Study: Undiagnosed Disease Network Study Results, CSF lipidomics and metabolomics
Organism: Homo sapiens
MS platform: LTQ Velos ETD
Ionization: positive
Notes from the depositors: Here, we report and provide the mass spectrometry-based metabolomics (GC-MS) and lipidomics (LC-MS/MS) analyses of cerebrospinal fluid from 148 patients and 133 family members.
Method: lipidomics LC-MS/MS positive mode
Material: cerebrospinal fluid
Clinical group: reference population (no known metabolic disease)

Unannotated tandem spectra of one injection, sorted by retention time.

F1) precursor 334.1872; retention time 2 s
(99.062,20)  (101.005,48)  (109.139,18)  (111.011,11)  (113.004,29)  (115.067,30)  (123.127,13)  (125.126,9)  (130.982,8)  (149.078,17)  (155.062,11)  (157.014,12)  (165.170,8)  (167.044,26)  (169.111,28)  (171.114,35)  (257.079,8)  (271.197,10)  (274.154,8)  (299.065,26)  (316.116,37)  (317.127,100)

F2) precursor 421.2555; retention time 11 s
(99.069,6)  (209.129,5)  (221.199,5)  (289.223,6)  (293.213,6)  (307.094,5)  (317.290,5)  (319.113,7)  (333.175,24)  (343.251,7)  (345.112,5)  (358.219,7)  (359.141,5)  (361.118,37)  (363.168,21)  (375.138,6)  (377.176,10)  (385.362,9)  (386.228,11)  (393.191,7)  (403.255,100)  (404.240,23)

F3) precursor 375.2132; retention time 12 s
(123.115,6)  (173.192,6)  (176.214,5)  (275.203,10)  (283.261,6)  (287.137,20)  (291.058,11)  (293.152,8)  (301.253,11)  (311.261,7)  (313.288,9)  (315.206,24)  (317.203,16)  (319.116,19)  (329.316,11)  (331.142,18)  (339.322,18)  (340.279,15)  (348.195,11)  (356.695,8)  (357.346,100)  (358.289,73)

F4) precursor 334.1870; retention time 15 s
(97.083,33)  (99.095,19)  (101.026,33)  (109.041,18)  (111.098,15)  (113.126,32)  (115.098,32)  (123.108,17)  (125.045,8)  (131.055,9)  (141.066,19)  (149.015,32)  (155.156,15)  (157.090,13)  (167.111,27)  (169.083,37)  (171.159,47)  (204.139,10)  (257.193,14)  (299.170,25)  (316.108,29)  (317.093,100)

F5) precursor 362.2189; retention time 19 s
(97.061,8)  (98.949,12)  (101.017,7)  (113.069,8)  (115.110,7)  (157.030,9)  (232.213,6)  (277.095,4)  (285.206,8)  (299.126,5)  (302.090,7)  (302.973,6)  (327.249,11)  (344.146,20)  (345.155,100)

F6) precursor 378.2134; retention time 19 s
(97.065,93)  (99.045,93)  (115.075,57)  (123.081,100)  (141.091,69)  (142.099,55)  (151.012,41)  (194.789,38)  (360.127,41)  (360.221,45)

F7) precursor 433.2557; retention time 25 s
(99.131,6)  (141.099,12)  (209.070,8)  (269.148,7)  (275.142,11)  (289.210,8)  (301.144,8)  (303.109,11)  (313.170,7)  (319.007,8)  (320.926,40)  (322.979,23)  (343.082,9)  (345.283,23)  (370.898,8)  (373.048,19)  (375.122,17)  (387.352,9)  (389.119,8)  (398.302,18)  (415.232,100)  (416.221,72)

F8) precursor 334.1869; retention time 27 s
(97.071,47)  (99.017,19)  (101.059,35)  (109.048,18)  (111.018,21)  (113.004,25)  (115.131,29)  (123.070,17)  (131.007,9)  (139.152,8)  (141.149,13)  (149.087,23)  (155.126,11)  (157.049,14)  (167.126,15)  (169.099,19)  (171.198,39)  (204.171,10)  (257.219,19)  (299.186,19)  (316.149,31)  (317.190,100)

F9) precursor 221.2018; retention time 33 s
(111.106,4)  (137.132,6)  (149.198,5)  (163.087,13)  (175.206,28)  (203.240,100)  (204.077,5)

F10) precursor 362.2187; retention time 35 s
(97.117,7)  (99.104,12)  (101.066,6)  (109.082,5)  (111.142,8)  (113.110,9)  (123.104,5)  (141.131,6)  (156.990,8)  (169.202,5)  (275.302,5)  (277.072,5)  (285.193,6)  (299.218,5)  (302.106,8)  (303.099,4)  (319.185,4)  (327.130,12)  (344.233,25)  (345.144,100)

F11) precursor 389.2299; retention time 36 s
(165.180,6)  (215.059,10)  (229.065,10)  (231.052,8)  (241.058,7)  (259.164,8)  (269.107,15)  (275.291,7)  (301.269,10)  (315.191,11)  (316.299,8)  (326.227,7)  (329.144,24)  (331.043,27)  (333.128,9)  (344.423,7)  (345.211,16)  (353.299,15)  (354.222,9)  (362.114,9)  (371.165,100)  (372.162,55)

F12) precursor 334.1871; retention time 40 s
(95.130,11)  (97.128,33)  (99.094,19)  (101.056,45)  (109.114,26)  (113.104,33)  (115.047,37)  (123.047,21)  (127.161,14)  (130.993,19)  (139.055,11)  (141.102,15)  (149.132,21)  (155.079,12)  (157.158,16)  (167.123,26)  (169.142,34)  (171.035,42)  (257.144,15)  (299.190,24)  (316.225,29)  (317.209,100)

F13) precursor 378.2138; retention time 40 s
(97.065,96)  (99.044,95)  (101.060,55)  (109.066,50)  (113.060,100)  (125.062,45)  (125.155,45)  (130.172,51)  (141.092,76)  (141.906,51)  (142.100,53)  (147.017,49)  (345.142,47)  (358.850,48)  (360.126,48)  (360.181,65)

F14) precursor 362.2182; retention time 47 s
(95.084,4)  (97.092,8)  (99.111,8)  (113.112,7)  (123.069,8)  (156.999,12)  (232.174,4)  (277.134,4)  (285.155,5)  (299.142,4)  (302.270,11)  (303.064,8)  (326.957,18)  (345.038,100)

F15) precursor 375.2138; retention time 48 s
(153.022,8)  (189.230,8)  (245.058,8)  (251.177,10)  (271.216,12)  (277.161,11)  (287.262,10)  (291.049,8)  (293.039,8)  (298.275,17)  (313.062,9)  (315.179,44)  (317.151,12)  (319.082,27)  (321.374,7)  (329.278,21)  (331.104,12)  (333.095,11)  (340.130,16)  (357.263,100)  (358.117,43)  (358.817,9)

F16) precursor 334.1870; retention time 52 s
(99.036,25)  (101.085,32)  (109.145,17)  (111.101,12)  (113.084,24)  (115.032,23)  (123.029,16)  (131.137,6)  (149.141,18)  (157.078,14)  (167.130,17)  (169.066,23)  (171.197,32)  (187.154,8)  (204.196,11)  (257.219,8)  (271.135,6)  (274.258,6)  (277.185,7)  (299.141,21)  (316.218,27)  (317.150,100)

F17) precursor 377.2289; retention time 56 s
(123.124,6)  (153.105,5)  (191.106,7)  (205.114,6)  (219.148,6)  (237.160,8)  (275.139,5)  (277.144,5)  (289.288,6)  (293.048,5)  (313.168,5)  (317.202,36)  (319.265,10)  (331.119,7)  (335.248,12)  (341.209,19)  (342.266,18)  (345.222,4)  (349.096,12)  (359.240,100)  (360.289,20)

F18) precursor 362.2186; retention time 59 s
(99.071,16)  (101.117,5)  (115.109,4)  (123.146,11)  (157.049,8)  (215.064,4)  (277.047,6)  (285.101,7)  (299.158,7)  (302.145,8)  (303.041,5)  (317.133,6)  (326.178,4)  (327.164,16)  (344.111,23)  (345.123,100)

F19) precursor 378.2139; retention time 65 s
(97.065,64)  (99.044,100)  (101.060,67)  (122.163,31)  (123.081,53)  (140.162,32)  (142.100,38)  (225.271,27)  (261.288,32)  (276.879,29)  (309.381,34)  (360.220,56)

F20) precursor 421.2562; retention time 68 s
(123.158,5)  (205.137,4)  (277.182,7)  (291.194,7)  (301.223,4)  (321.332,5)  (323.044,5)  (333.246,7)  (359.322,5)  (361.263,18)  (363.283,13)  (375.305,11)  (377.191,9)  (379.198,8)  (403.240,100)  (404.152,19)

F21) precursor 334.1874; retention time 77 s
(99.132,16)  (101.041,31)  (109.096,17)  (111.121,14)  (113.039,19)  (115.044,27)  (123.091,15)  (125.083,7)  (141.057,12)  (149.021,18)  (155.093,9)  (157.138,20)  (167.219,14)  (169.191,22)  (171.122,34)  (181.126,6)  (183.051,7)  (204.185,7)  (257.074,8)  (299.271,23)  (316.155,34)  (317.136,100)

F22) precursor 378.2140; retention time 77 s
(99.044,100)  (101.060,54)  (113.060,57)  (123.080,48)  (142.099,57)  (172.010,37)  (189.169,39)  (195.986,35)  (205.756,47)  (360.227,50)  (360.261,38)  (367.206,42)

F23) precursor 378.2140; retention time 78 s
(97.105,18)  (99.079,21)  (109.116,7)  (113.056,11)  (115.111,17)  (123.078,10)  (124.998,5)  (137.147,8)  (157.151,15)  (165.163,7)  (183.104,6)  (215.226,6)  (248.182,14)  (315.163,6)  (318.184,9)  (320.100,13)  (334.196,6)  (336.290,9)  (343.274,17)  (360.262,55)  (361.219,60)  (378.217,100)

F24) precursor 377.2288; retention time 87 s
(123.049,16)  (213.124,5)  (219.105,7)  (233.231,6)  (249.052,6)  (263.279,5)  (277.345,7)  (289.224,11)  (299.203,11)  (301.122,5)  (303.220,7)  (315.156,9)  (317.022,34)  (319.177,15)  (331.287,11)  (333.122,18)  (335.157,11)  (341.297,21)  (342.153,11)  (349.302,5)  (359.291,100)  (360.225,23)

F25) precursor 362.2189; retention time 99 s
(97.096,9)  (99.089,15)  (101.050,9)  (111.062,5)  (113.062,8)  (157.110,7)  (274.209,4)  (299.104,7)  (302.270,5)  (303.223,5)  (318.238,6)  (319.140,5)  (327.126,14)  (344.191,24)  (345.173,100)

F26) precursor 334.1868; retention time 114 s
(97.056,44)  (99.103,25)  (101.024,45)  (109.127,19)  (111.104,15)  (113.113,21)  (115.132,34)  (123.052,18)  (125.136,11)  (131.050,13)  (141.078,13)  (149.066,28)  (155.170,14)  (156.940,12)  (167.053,21)  (169.062,30)  (171.137,34)  (257.121,20)  (274.186,11)  (299.181,22)  (316.088,28)  (317.135,100)

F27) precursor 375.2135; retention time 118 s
(207.137,9)  (215.185,9)  (231.193,14)  (270.277,7)  (287.225,8)  (298.126,9)  (299.304,7)  (301.074,9)  (313.111,8)  (315.181,38)  (317.204,18)  (319.187,21)  (329.283,22)  (330.314,9)  (331.099,25)  (333.238,13)  (339.355,19)  (340.261,15)  (347.333,11)  (356.173,7)  (357.237,100)  (358.263,72)

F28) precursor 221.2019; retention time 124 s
(111.068,5)  (123.100,6)  (125.123,8)  (155.048,7)  (161.189,28)  (163.145,7)  (165.146,11)  (175.210,35)  (177.178,11)  (179.219,14)  (193.167,12)  (203.217,100)  (204.112,9)

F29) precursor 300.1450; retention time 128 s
(237.002,5)  (254.173,10)  (255.166,7)  (258.897,5)  (264.126,6)  (265.207,9)  (282.087,38)  (283.148,100)

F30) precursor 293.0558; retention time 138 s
(197.053,37)  (215.094,91)  (243.082,13)  (261.080,100)  (275.118,56)

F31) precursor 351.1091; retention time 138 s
(138.119,6)  (159.128,5)  (163.124,15)  (171.074,13)  (172.046,7)  (193.184,12)  (210.015,59)  (211.103,28)  (218.106,22)  (219.205,6)  (250.201,8)  (291.130,21)  (293.117,23)  (305.356,9)  (308.209,8)  (309.256,6)  (315.258,14)  (319.303,6)  (331.334,20)  (332.294,29)  (333.241,100)  (334.237,9)

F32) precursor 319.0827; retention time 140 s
(133.140,11)  (177.180,20)  (178.131,9)  (182.009,8)  (184.077,9)  (201.157,10)  (226.909,8)  (241.141,10)  (243.016,9)  (259.148,43)  (263.163,9)  (271.037,12)  (273.173,18)  (275.303,15)  (276.155,18)  (277.168,9)  (283.052,32)  (287.205,10)  (291.143,18)  (300.284,13)  (301.236,89)  (302.104,100)

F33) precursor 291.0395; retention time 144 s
(213.032,74)  (259.016,100)  (273.123,6)

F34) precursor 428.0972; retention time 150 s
(181.168,7)  (295.254,5)  (315.052,100)  (411.268,14)  (420.293,6)

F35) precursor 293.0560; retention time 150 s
(97.005,100)  (101.060,24)  (117.010,11)  (119.071,34)  (128.954,6)  (137.081,4)  (147.021,11)  (149.037,23)  (158.031,23)  (161.033,4)  (165.031,10)  (167.047,25)  (183.042,5)  (197.058,97)  (215.069,92)  (229.001,5)  (243.019,22)

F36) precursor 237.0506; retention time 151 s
(87.074,4)  (104.083,11)  (119.051,26)  (122.997,5)  (131.099,5)  (155.128,4)  (163.184,10)  (173.050,11)  (177.208,11)  (179.146,12)  (195.199,9)  (204.065,4)  (205.113,100)  (218.167,4)  (219.122,56)  (220.094,6)

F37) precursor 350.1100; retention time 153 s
(135.983,18)  (210.181,4)  (237.017,100)  (332.387,5)

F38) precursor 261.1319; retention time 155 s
(165.076,5)  (183.004,89)  (225.082,13)  (228.984,100)  (243.117,5)

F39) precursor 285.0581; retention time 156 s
(104.993,92)  (174.150,16)  (225.037,100)  (225.087,4)

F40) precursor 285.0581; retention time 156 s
(104.987,28)  (203.001,4)  (225.018,100)

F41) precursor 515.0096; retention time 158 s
(104.993,32)  (186.996,100)  (269.000,50)

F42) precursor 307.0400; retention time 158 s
(225.057,100)

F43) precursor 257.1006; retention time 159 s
(111.077,7)  (125.153,4)  (126.143,4)  (131.098,5)  (139.069,5)  (155.000,35)  (159.138,100)  (167.151,5)  (171.106,6)  (175.077,26)  (182.161,5)  (183.208,5)  (193.016,22)  (194.214,11)  (197.168,13)  (211.219,8)  (214.117,5)  (221.164,4)  (225.063,8)  (229.193,4)  (239.082,23)  (240.030,7)

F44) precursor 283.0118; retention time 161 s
(89.081,58)  (123.109,17)  (133.060,65)  (150.162,7)  (177.087,100)  (179.213,8)  (186.966,9)  (195.226,28)  (201.187,14)  (207.187,8)  (208.137,19)  (209.206,29)  (213.081,8)  (218.979,10)  (223.096,67)  (225.160,7)  (239.229,19)  (240.122,11)  (247.240,13)  (251.213,21)  (265.252,73)  (266.269,13)

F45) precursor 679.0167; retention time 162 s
(104.992,10)  (186.996,46)  (268.999,100)

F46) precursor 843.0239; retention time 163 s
(515.026,15)  (597.013,5)  (678.096,7)  (679.050,100)  (761.042,41)

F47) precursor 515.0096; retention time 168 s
(104.992,32)  (186.996,100)  (268.999,48)

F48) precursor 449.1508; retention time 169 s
(260.993,5)  (337.025,33)  (393.088,100)  (449.146,13)

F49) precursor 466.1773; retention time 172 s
(128.954,36)  (337.025,22)  (340.881,10)  (363.153,5)  (380.875,8)  (393.088,100)  (437.188,5)  (449.152,8)

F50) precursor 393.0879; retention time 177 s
(333.214,4)  (337.015,100)  (375.198,9)

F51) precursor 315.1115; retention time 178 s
(121.065,38)  (128.954,7)  (133.087,7)  (153.127,7)  (165.092,16)  (183.064,13)  (187.112,29)  (217.123,19)  (219.040,10)  (226.182,15)  (227.143,9)  (233.115,12)  (241.098,30)  (245.154,6)  (255.113,52)  (255.160,22)  (269.191,15)  (283.012,25)  (283.108,100)  (287.201,13)  (297.151,10)  (297.186,34)

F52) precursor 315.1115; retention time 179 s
(132.997,8)  (165.132,9)  (183.122,7)  (187.102,14)  (209.032,14)  (217.213,9)  (227.212,9)  (251.201,5)  (255.132,26)  (257.171,7)  (269.195,23)  (271.225,8)  (272.150,8)  (273.236,15)  (279.142,14)  (283.150,43)  (287.184,13)  (296.286,9)  (297.179,100)  (298.163,18)

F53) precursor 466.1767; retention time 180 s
(337.025,19)  (393.088,100)  (449.152,10)

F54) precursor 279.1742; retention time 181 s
(146.056,100)  (174.148,17)  (205.043,7)

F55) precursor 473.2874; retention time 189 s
(102.092,12)  (123.117,2)  (125.097,7)  (162.077,2)  (184.170,3)  (202.108,3)  (302.197,3)  (326.197,4)  (333.167,14)  (373.198,49)  (409.177,5)  (417.225,2)  (426.287,6)  (473.287,100)

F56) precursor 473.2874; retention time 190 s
(102.076,5)  (302.257,10)  (333.135,15)  (373.187,100)  (417.231,7)  (426.240,18)  (455.177,11)

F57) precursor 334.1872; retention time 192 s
(97.133,29)  (99.041,26)  (101.097,31)  (109.056,17)  (113.091,20)  (115.025,32)  (123.068,18)  (131.148,12)  (139.172,10)  (149.030,23)  (155.177,11)  (157.146,12)  (167.128,19)  (169.189,17)  (171.143,28)  (271.166,10)  (274.291,12)  (292.179,9)  (299.111,20)  (315.358,11)  (316.171,73)  (317.194,100)

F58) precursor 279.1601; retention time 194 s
(123.081,6)  (137.097,5)  (146.064,100)  (149.024,31)  (156.139,6)  (174.149,46)  (191.106,5)  (233.154,5)  (243.137,4)  (261.148,8)  (261.185,5)  (261.224,4)

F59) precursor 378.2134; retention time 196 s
(97.064,99)  (99.044,87)  (113.059,44)  (115.075,100)  (121.102,80)  (123.080,63)  (137.095,38)  (141.091,55)  (142.099,67)  (156.946,41)  (176.865,39)  (360.207,38)  (360.266,57)  (360.801,46)

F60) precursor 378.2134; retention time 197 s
(97.093,22)  (101.113,15)  (111.078,16)  (113.109,28)  (115.107,19)  (123.131,16)  (137.085,9)  (141.109,16)  (155.075,9)  (157.129,17)  (248.197,27)  (301.111,55)  (317.362,14)  (318.341,23)  (322.065,9)  (335.285,10)  (336.186,10)  (342.372,12)  (343.244,27)  (346.399,24)  (360.246,100)  (361.169,77)

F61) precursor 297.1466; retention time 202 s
(162.037,7)  (163.074,10)  (164.051,100)  (209.091,8)  (237.201,10)  (239.232,5)  (251.156,9)  (255.197,5)  (261.190,8)  (279.184,60)

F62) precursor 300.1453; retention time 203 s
(114.059,5)  (127.072,5)  (169.213,14)  (225.273,5)  (226.170,6)  (237.245,8)  (239.071,6)  (240.280,11)  (242.038,6)  (254.250,15)  (255.219,9)  (256.270,9)  (258.200,15)  (264.154,11)  (265.258,6)  (268.301,11)  (269.268,8)  (272.271,5)  (282.145,86)  (283.129,100)

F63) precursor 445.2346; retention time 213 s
(271.273,9)  (313.253,4)  (385.283,6)  (387.302,5)  (413.319,5)  (427.325,49)  (428.338,100)  (429.136,16)
